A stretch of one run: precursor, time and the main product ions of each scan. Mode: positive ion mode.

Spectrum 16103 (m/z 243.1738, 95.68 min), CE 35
strong (>30%): 145.0163 159.0934
medium (5-30%): 79.0343 91.0844 93.0598 107.0017 117.0629 121.1220 129.0898 131.0071 133.0423 141.0979 147.0802 154.9757 161.0806 169.0835 173.1485 183.1407 187.1767 215.1741 225.1622 228.2533

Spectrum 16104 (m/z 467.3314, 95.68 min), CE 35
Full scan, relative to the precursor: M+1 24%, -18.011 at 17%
strong (>30%): 369.3507 383.3983 439.4730 448.4663 449.4056
medium (5-30%): 241.1924 271.1056 281.1454 295.1375 313.3494 325.3411 327.3892 339.2323 341.3812 355.4073 367.2320 368.2878 382.3129 397.4779 407.3970 409.4148 425.3434

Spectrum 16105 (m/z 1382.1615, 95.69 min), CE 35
strong (>30%): 594.3596 663.6952 1090.2795 1183.5199 1215.2241 1333.3588 1337.4895 1349.5996 1363.4142 1364.4111
medium (5-30%): 771.4820 1038.3766 1051.8513

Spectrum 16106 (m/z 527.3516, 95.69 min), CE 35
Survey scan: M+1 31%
strong (>30%): 467.4332 468.4269 485.4868 486.5550 509.4670 510.4205
medium (5-30%): 285.2704 343.3431 346.7593 355.3893 357.3913 383.4261 387.3434 401.3768 429.3945 444.3166 457.5405 466.7691 481.4786 484.5071 499.6027 514.2849

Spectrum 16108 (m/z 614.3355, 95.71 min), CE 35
strong (>30%): 595.3974 596.4415 597.5392
medium (5-30%): 282.0892 334.2133 352.2858 355.2516 356.3823 357.1998 358.1697 359.2280 381.2661 409.4677 425.1918 451.3447 484.3701 528.4583 553.4807 567.7393 578.3277 579.2319 585.7438

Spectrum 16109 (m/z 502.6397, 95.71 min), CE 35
strong (>30%): 354.2712 410.4723 428.4962 484.4245 485.3072
medium (5-30%): 336.2849 371.9875 402.9962 409.3706 427.4617 435.2435 443.3156 444.2865 453.0957 466.5299 471.1712
weak (<5%): 237.1431 456.4240 457.4041 458.3543 460.4354 468.2249

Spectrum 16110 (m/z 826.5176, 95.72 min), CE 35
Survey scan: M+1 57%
strong (>30%): 629.1604 657.6474 658.6408 781.9677 807.8505 808.9086
medium (5-30%): 423.3770 467.7064 544.6078 548.2551 551.4553 566.4815 637.6708 656.4504 669.0991 687.6381 703.9266 724.7405 745.9695 763.4108 765.9609 780.4335

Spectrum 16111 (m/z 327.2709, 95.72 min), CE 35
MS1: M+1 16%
strong (>30%): 309.2502 310.2418
medium (5-30%): 111.0625 128.9716 143.0647 155.1355 213.0988 214.2107 227.0347 249.2339 250.2510 268.2606 271.2772 281.2354 291.1710 292.2923 299.2065
weak (<5%): 130.9615 228.1640 282.2386 300.3524 327.2753

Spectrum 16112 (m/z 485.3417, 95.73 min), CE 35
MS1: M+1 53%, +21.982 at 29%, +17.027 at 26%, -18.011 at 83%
strong (>30%): 387.4119 457.5087 467.4101
medium (5-30%): 257.1985 261.1088 271.2487 279.3260 289.2669 331.3480 333.2822 341.2976 343.3972 359.1946 369.4381 373.4132 385.1692 401.4488 425.3917 439.3024 443.5079 449.3328 454.2961

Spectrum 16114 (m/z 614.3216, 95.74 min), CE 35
strong (>30%): 595.5060 596.4210 597.3997
medium (5-30%): 334.1323 357.1985 358.1273 388.2330 429.1934 441.4249 444.4034 455.4312 465.5135 539.1339 550.2325 553.4354 555.5107 567.5286 575.1254 578.6020 584.4027 594.8542 604.8817

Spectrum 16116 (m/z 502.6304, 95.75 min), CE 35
strong (>30%): 410.3674 484.3976 485.3680
medium (5-30%): 333.2112 353.3930 354.3915 371.3231 409.3182 417.4509 427.2127 428.4176 442.1421 453.3021 456.4621
weak (<5%): 287.2487 342.3128 356.2441 367.1845 399.8929 444.4011 445.5423 457.2177

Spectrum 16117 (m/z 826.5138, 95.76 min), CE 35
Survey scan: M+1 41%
strong (>30%): 657.5801 807.5746 808.6113
medium (5-30%): 293.3680 408.4470 545.6034 605.3751 619.5438 630.6385 653.7039 655.6876 658.6678 674.1224 675.4625 705.4594 719.3306 722.7764 766.5892 779.7014 782.9434 794.9286 810.8857

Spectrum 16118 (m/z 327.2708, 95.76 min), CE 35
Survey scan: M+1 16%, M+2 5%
strong (>30%): 309.2023 310.2413
medium (5-30%): 129.0402 155.0095 213.0461 228.1562 249.2209 268.2921 271.3170 291.2018
weak (<5%): 95.0709 97.1028 110.9164 142.9918 199.0802 214.1359 227.2886 272.2701 281.2839 292.3590 299.3289 300.2901

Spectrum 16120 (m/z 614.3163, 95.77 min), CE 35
strong (>30%): 595.4797 596.4894 597.4852
medium (5-30%): 266.9014 295.2991 333.6991 355.3117 357.1110 359.2181 381.2366 441.4739 485.3699 525.3018 549.9930 553.5872 554.5976 555.5190 564.5381 567.8076 569.5612 571.5964 577.9346

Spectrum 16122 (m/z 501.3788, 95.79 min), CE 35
strong (>30%): 409.3599 427.4562 483.2896
medium (5-30%): 353.2865 371.2144
weak (<5%): 426.2535 438.3094 443.4838 459.1473 469.5161 473.4117 484.4204

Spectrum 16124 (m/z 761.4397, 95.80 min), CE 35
strong (>30%): 409.3119
medium (5-30%): 547.4130 565.0031 565.7335 567.5294 583.3123 742.6444 743.5772 744.5056
weak (<5%): 309.0602 471.4953 507.3756 569.4840 583.9141 609.4404 676.3484 678.3514 699.9006 703.9507 715.8578 717.5493 729.4807

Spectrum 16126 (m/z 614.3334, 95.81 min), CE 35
strong (>30%): 595.4945 596.5003
medium (5-30%): 282.1316 357.0980 359.2248 367.2527 407.0763 482.9984 484.5511 497.1879 501.5281 525.6005 529.5292 546.6937 550.3051 553.4937 565.3152 567.5145 568.3858 569.4539 582.4852 597.5314

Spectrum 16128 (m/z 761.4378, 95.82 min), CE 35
strong (>30%): 409.3202 743.5281
medium (5-30%): 549.4487 565.3179 583.3609 701.5259 717.7236 742.5591 744.5286
weak (<5%): 311.2472 344.8423 392.0848 547.3740 560.7327 563.3882 567.2715 608.7892 615.6019 676.4846 715.4561 716.6430 733.9057

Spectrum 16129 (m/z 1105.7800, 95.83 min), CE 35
strong (>30%): 584.7863 614.4946 645.4463 655.3509 679.6167 745.8196 804.0862 835.7721 843.6357 850.7128 853.5745 875.0029 918.0348 952.3392 1059.9507 1060.9678 1068.9346 1087.2695 1088.1265
medium (5-30%): 489.6969 833.9851 876.3333

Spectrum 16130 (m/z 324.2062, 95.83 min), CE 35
strong (>30%): 268.1860
weak (<5%): 212.1203

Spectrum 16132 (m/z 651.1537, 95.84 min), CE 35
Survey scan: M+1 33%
strong (>30%): 271.1301 519.1312
medium (5-30%): 632.5535 633.5580
weak (<5%): 403.1943 433.1857 565.0703 590.5479

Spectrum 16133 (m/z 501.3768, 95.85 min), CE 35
strong (>30%): 409.3991 427.4268 483.5110
medium (5-30%): 335.3521 353.3222
weak (<5%): 371.0694 397.0543 443.4869 465.5614

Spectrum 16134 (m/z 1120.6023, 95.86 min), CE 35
strong (>30%): 369.2527 561.6903 617.1095 721.5276 773.8582 801.7970 831.9833 839.0314 870.2155 878.0070 897.4834 945.5444 964.6605 970.3229 975.5656 1016.6086 1054.0337 1073.9138 1101.9521
medium (5-30%): 605.2041 887.9240 1074.8801

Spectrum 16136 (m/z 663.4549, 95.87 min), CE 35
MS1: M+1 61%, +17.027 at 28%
strong (>30%): 551.4394 606.9478 607.5604 645.6478
medium (5-30%): 403.3591 437.0801 491.3420 495.4795 519.4078 522.6989 547.6439 561.3668 575.5499 585.7261 603.3143 605.5585 617.4349 619.4139 631.4834 635.6043 644.7296 646.6013

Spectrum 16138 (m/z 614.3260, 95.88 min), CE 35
strong (>30%): 595.4211 596.5019 597.5732
medium (5-30%): 283.0836 315.8647 356.1169 357.0581 358.3163 359.2473 367.3859 425.4933 466.4437 483.3801 485.5529 509.4217 525.5626 550.3381 553.6063 554.6360 555.3936 567.6886 585.5749

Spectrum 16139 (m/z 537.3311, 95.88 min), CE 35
strong (>30%): 281.3104 311.1853 519.4892
medium (5-30%): 257.3199 267.3132 293.2206 297.2830 323.3256 373.3398 391.3979 407.4254 408.4392 449.3492 463.3447 476.8318 477.5018 479.4542 491.5888 501.3637 505.3548 518.3609 520.3073

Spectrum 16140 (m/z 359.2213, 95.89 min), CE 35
strong (>30%): 219.1482 251.2360 275.1482 341.3896
medium (5-30%): 131.1567 133.0505 145.1323 159.0965 163.0158 169.0391 173.0984 177.0894 187.1808 201.1754 205.1379 229.1535 247.2557 257.2548 265.1743 271.2073 313.3436 330.3260

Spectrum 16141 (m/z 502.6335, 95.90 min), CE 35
strong (>30%): 410.4133 484.3983 485.3813
medium (5-30%): 336.0417 354.3716 359.2482 371.9864 376.3077 409.7443 427.2709 443.3505 456.3622 458.2727 466.4733 474.1910
weak (<5%): 166.9197 281.2193 402.4193 425.3014 457.2546 467.4446 471.1758

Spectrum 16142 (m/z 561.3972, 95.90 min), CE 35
strong (>30%): 389.4367 447.3834 503.4390 529.2721 542.6550 543.5128
medium (5-30%): 331.2937 333.3602 343.3309 387.3265 403.2923 427.2638 431.2233 445.4119 473.4220 499.4282 501.4257 515.2811 516.4345 517.2984 525.6186 530.2898

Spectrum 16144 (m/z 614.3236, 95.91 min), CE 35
strong (>30%): 358.1123 567.5205 595.4523 596.4691 597.5114
medium (5-30%): 237.0599 251.2454 352.2833 357.1666 359.1610 411.3545 455.4731 483.0206 484.7179 525.8201 547.4234 550.5020 553.6124 554.9859 568.7417 577.3401 582.4294

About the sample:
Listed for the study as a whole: Petroselinum crispum, blank sample
Acquired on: LTQ-FT (Thermo Fisher Scientific)
Run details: cultivar: Paramount; treatment: cultivation shelf grown; tissue: root; organism: Petroselinum crispum
Study: LC-MS analysis of parsley
Accession: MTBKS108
